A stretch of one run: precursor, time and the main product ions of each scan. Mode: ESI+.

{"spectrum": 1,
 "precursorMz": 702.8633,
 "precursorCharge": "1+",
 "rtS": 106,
 "moz": [90.9771,158.9641,226.9514,294.9389,362.9262,430.9133],
 "i": [0.07,0.14,1.00,0.06,0.20,0.06]}

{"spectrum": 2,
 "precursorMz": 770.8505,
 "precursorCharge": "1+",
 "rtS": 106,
 "moz": [90.9771,158.9641,226.9515,294.9384,362.9263,430.9139],
 "i": [0.07,0.13,1.00,0.06,0.29,0.11]}

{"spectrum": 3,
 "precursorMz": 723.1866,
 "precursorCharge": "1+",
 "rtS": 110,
 "moz": [219.0171,240.0229,243.0192,261.0283,270.0327,279.0388,291.0381,321.0494,333.0502,333.2216,351.0595,381.0709,399.0810,441.0916],
 "i": [0.03,0.11,0.03,0.41,0.04,0.18,0.15,0.37,0.04,0.05,0.12,0.48,0.39,1.00]}

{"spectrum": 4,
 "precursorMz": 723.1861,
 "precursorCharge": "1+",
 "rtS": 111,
 "moz": [74.8900,79.0208,127.8647,202.8031,261.0276,279.0383,291.0395,321.0501,351.0597,377.2122,381.0710,399.0806,441.0917],
 "i": [0.06,0.07,0.06,0.06,0.32,0.13,0.15,0.29,0.13,0.07,0.43,0.38,1.00]}

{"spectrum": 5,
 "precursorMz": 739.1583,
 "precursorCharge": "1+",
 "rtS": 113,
 "moz": [63.9718,229.1828,275.9913,277.0003,289.0007,307.0102,333.1463,333.1830,333.2188,397.0430,420.1482,435.7903,474.4470,527.3091],
 "i": [0.07,0.07,0.12,1.00,0.08,0.36,0.09,0.15,0.13,0.52,0.10,0.07,0.07,0.07]}

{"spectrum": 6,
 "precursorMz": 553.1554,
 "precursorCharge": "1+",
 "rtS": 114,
 "moz": [203.0522,204.1663,229.1371,262.0426,270.7064,271.0575,301.0698,333.1576,333.1954,373.0909,391.1024,391.8739,407.0459,553.1551],
 "i": [0.07,0.05,0.05,0.06,0.08,0.05,0.07,0.11,0.11,0.43,1.00,0.05,0.05,0.90]}

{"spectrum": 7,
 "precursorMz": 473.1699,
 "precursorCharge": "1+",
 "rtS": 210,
 "moz": [98.9766,158.9967,177.0069,249.0798,265.1108,267.0906,283.1202,289.1101,307.1216,325.1313,333.1326,333.1745,427.1639,473.1707],
 "i": [0.04,0.04,0.03,1.00,0.03,0.23,0.03,0.04,0.62,0.03,0.03,0.03,0.29,0.13]}

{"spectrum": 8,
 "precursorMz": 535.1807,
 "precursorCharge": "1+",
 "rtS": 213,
 "moz": [137.0599,175.0390,177.0546,198.2400,201.0550,203.0531,254.8890,325.1079,333.0972,333.1360,355.1172,392.1024,420.0415,535.1788],
 "i": [0.09,0.09,0.94,0.07,0.24,0.34,0.07,0.13,0.13,0.20,0.23,0.06,0.08,1.00]}

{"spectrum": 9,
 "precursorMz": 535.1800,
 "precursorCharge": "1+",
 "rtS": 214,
 "moz": [60.0282,84.1013,137.0595,147.0441,177.0548,201.0548,202.0604,203.0526,321.0944,325.1058,337.1085,355.1174,438.1880,535.1780],
 "i": [0.03,0.03,0.05,0.05,0.68,0.29,0.05,0.32,0.04,0.10,0.08,0.14,0.04,1.00]}

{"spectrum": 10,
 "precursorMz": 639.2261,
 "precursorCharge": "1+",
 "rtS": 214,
 "moz": [218.1975,333.1248,477.1726,639.2241],
 "i": [0.06,0.19,0.28,1.00]}

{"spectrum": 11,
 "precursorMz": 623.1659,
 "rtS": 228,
 "moz": [161.0960,333.0967,333.1303,367.0822,385.0964,415.1048,427.1070,433.1169,445.1178,457.1172,487.1278,559.1497,577.1582,595.1690],
 "i": [0.08,0.06,0.06,0.09,0.14,0.19,0.09,0.25,0.15,0.09,0.07,0.12,1.00,0.09]}

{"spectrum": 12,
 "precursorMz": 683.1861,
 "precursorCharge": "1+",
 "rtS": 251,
 "moz": [307.0488,309.0657,325.0593,327.0745,427.1051,445.1172,457.1184,463.1274,475.1288,477.1421,487.1274,505.1379,517.1376,637.1796],
 "i": [0.20,0.10,0.12,0.09,0.15,0.37,0.08,0.12,0.15,0.13,0.85,1.00,0.12,0.26]}

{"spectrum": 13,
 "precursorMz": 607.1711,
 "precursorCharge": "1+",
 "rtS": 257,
 "moz": [131.0497,219.0170,237.0279,354.9715,399.1078,417.1217,435.1343,445.1177,459.1342,489.9788,501.1490,561.1647,579.1741,602.1862],
 "i": [0.02,0.05,0.08,0.02,0.02,0.10,0.14,0.03,0.05,0.02,0.03,1.00,0.19,0.02]}

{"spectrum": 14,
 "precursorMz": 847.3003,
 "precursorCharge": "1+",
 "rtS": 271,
 "moz": [175.9565,205.0473,232.0703,249.0753,286.2239,381.1155,410.1323,459.1615,607.1945,621.2148,637.2216,673.7463,685.2529,847.3002],
 "i": [0.05,0.28,0.05,0.06,0.04,0.10,0.08,0.39,0.06,0.13,0.12,0.05,0.21,1.00]}

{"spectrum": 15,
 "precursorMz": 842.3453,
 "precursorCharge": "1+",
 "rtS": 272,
 "moz": [71.0189,161.0595,177.0549,181.0856,191.0699,193.0861,209.0806,260.8053,387.1433,549.2006,670.1728],
 "i": [0.05,0.55,0.08,0.12,0.26,1.00,0.58,0.07,0.42,0.16,0.09]}

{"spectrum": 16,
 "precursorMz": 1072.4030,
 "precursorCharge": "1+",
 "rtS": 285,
 "moz": [137.0597,161.0597,163.0756,175.0755,177.0546,179.0699,201.0547,231.0647,311.1287,323.1275,325.1058,337.1080,355.1171,371.1136],
 "i": [0.40,0.12,0.23,0.09,1.00,0.12,0.39,0.09,0.21,0.12,0.27,0.13,0.47,0.13]}

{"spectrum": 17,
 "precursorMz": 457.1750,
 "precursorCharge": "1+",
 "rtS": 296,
 "moz": [158.9961,169.0174,187.0289,191.1434,209.1534,219.0175,237.0278,291.1267,309.1374,351.1484,393.1590,411.1690,429.1797,457.1719],
 "i": [0.04,0.03,0.02,0.03,0.04,0.02,0.04,0.06,0.09,0.02,0.08,1.00,0.25,0.10]}

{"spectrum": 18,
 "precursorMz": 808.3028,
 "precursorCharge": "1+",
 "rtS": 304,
 "moz": [93.0340,125.0599,149.0598,153.0911,177.0546,181.0858,191.0702,209.0808,219.0660,401.1212],
 "i": [0.03,0.02,0.12,0.06,0.18,0.19,0.25,1.00,0.03,0.03]}

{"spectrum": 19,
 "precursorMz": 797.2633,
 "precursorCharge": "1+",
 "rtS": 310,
 "moz": [65.8910,156.8721,205.0475,232.0705,249.0735,344.4120,428.0652,459.1642,557.1623,571.1771,747.5712,797.2595],
 "i": [0.04,0.05,0.13,0.14,0.08,0.05,0.05,0.28,0.40,0.41,0.06,1.00]}

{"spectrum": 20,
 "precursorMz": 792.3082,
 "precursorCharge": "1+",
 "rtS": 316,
 "moz": [145.0287,167.0700,177.0546,275.8532,351.1222,383.1488],
 "i": [0.06,0.23,1.00,0.06,0.14,0.61]}

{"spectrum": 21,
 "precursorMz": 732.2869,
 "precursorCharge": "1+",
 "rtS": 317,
 "moz": [137.0600,163.0757,175.0755,187.0751,189.0908,212.8091,215.0710,233.0809,251.0914,291.1978,333.1980,333.2405,673.4030],
 "i": [0.04,0.07,0.02,0.04,0.11,0.02,0.03,1.00,0.15,0.02,0.05,0.06,0.02]}

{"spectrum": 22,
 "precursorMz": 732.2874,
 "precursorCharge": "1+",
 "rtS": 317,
 "moz": [57.0363,71.0308,116.0637,150.9294,169.0388,169.8225,189.0906,233.0807,239.7777,251.0913,282.1259,288.0781,323.0468,352.3789],
 "i": [0.04,0.04,0.05,0.05,0.06,0.06,0.13,1.00,0.07,0.15,0.05,0.06,0.07,0.06]}

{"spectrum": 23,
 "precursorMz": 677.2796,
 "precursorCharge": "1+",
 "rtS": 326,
 "moz": [75.0873,82.9109,114.9889,176.8683,177.0542,230.1967,293.3246,303.3400,333.2004,333.2442,343.8527,380.4636,573.1949,677.2773],
 "i": [0.06,0.06,0.07,0.07,0.10,0.07,0.08,0.09,0.12,0.22,0.07,0.08,1.00,0.78]}

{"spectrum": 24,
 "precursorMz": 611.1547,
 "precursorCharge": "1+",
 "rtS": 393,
 "moz": [82.9199,91.0579,137.0600,147.0439,239.0972,303.0488,311.0537,323.0549,333.2895,333.3319,356.0706,423.3762,447.1066],
 "i": [0.03,0.02,0.05,0.17,0.03,0.12,0.05,1.00,0.04,0.08,0.03,0.03,0.22]}

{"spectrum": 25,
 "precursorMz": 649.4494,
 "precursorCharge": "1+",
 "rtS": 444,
 "moz": [59.0499,131.1066,177.0884,193.1198,207.0989,223.1302,251.1256,253.1408,267.1563,269.1719,283.1510,297.1657,299.1841,369.2249],
 "i": [0.04,0.05,0.83,0.31,0.52,1.00,0.02,0.57,0.02,0.09,0.05,0.03,0.10,0.03]}

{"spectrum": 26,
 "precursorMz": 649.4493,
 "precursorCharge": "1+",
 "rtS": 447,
 "moz": [59.0499,131.1068,177.0883,193.1197,207.0989,223.1301,251.1245,253.1407,269.1715,283.1515,297.1677,299.1826,369.2244],
 "i": [0.04,0.05,0.90,0.34,0.53,1.00,0.02,0.61,0.09,0.04,0.02,0.08,0.05]}

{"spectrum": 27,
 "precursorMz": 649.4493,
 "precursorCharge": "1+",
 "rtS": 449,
 "moz": [59.0499,131.1067,177.0883,193.1197,207.0989,223.1301,251.1247,253.1407,269.1718,283.1517,299.1821,339.2141,369.2243],
 "i": [0.04,0.05,0.99,0.38,0.57,1.00,0.02,0.60,0.08,0.03,0.08,0.02,0.05]}

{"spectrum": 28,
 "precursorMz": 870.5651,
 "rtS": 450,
 "moz": [459.2182,460.2246,492.2509,516.2510,519.2390,520.2464,531.2391,533.2545,548.2783,591.2594,592.2678,593.2748,838.5395,870.5646],
 "i": [0.03,0.02,0.02,0.01,0.11,0.08,0.12,0.05,0.06,0.09,0.24,0.03,0.03,1.00]}

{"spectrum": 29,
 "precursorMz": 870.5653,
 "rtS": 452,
 "moz": [459.2174,460.2245,492.2523,519.2386,520.2471,531.2393,533.2545,548.2785,560.2433,591.2599,592.2677,593.2753,838.5377,870.5647],
 "i": [0.03,0.02,0.03,0.12,0.09,0.12,0.05,0.06,0.02,0.10,0.23,0.04,0.04,1.00]}

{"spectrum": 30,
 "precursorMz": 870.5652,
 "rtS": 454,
 "moz": [459.2179,460.2247,492.2521,519.2389,520.2468,531.2391,533.2542,548.2781,560.2423,591.2602,592.2675,593.2755,838.5372,870.5643],
 "i": [0.03,0.02,0.03,0.11,0.09,0.11,0.05,0.06,0.02,0.10,0.23,0.04,0.03,1.00]}

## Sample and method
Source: Schoenoplectus pungens
Mass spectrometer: Orbitrap Fusion
Study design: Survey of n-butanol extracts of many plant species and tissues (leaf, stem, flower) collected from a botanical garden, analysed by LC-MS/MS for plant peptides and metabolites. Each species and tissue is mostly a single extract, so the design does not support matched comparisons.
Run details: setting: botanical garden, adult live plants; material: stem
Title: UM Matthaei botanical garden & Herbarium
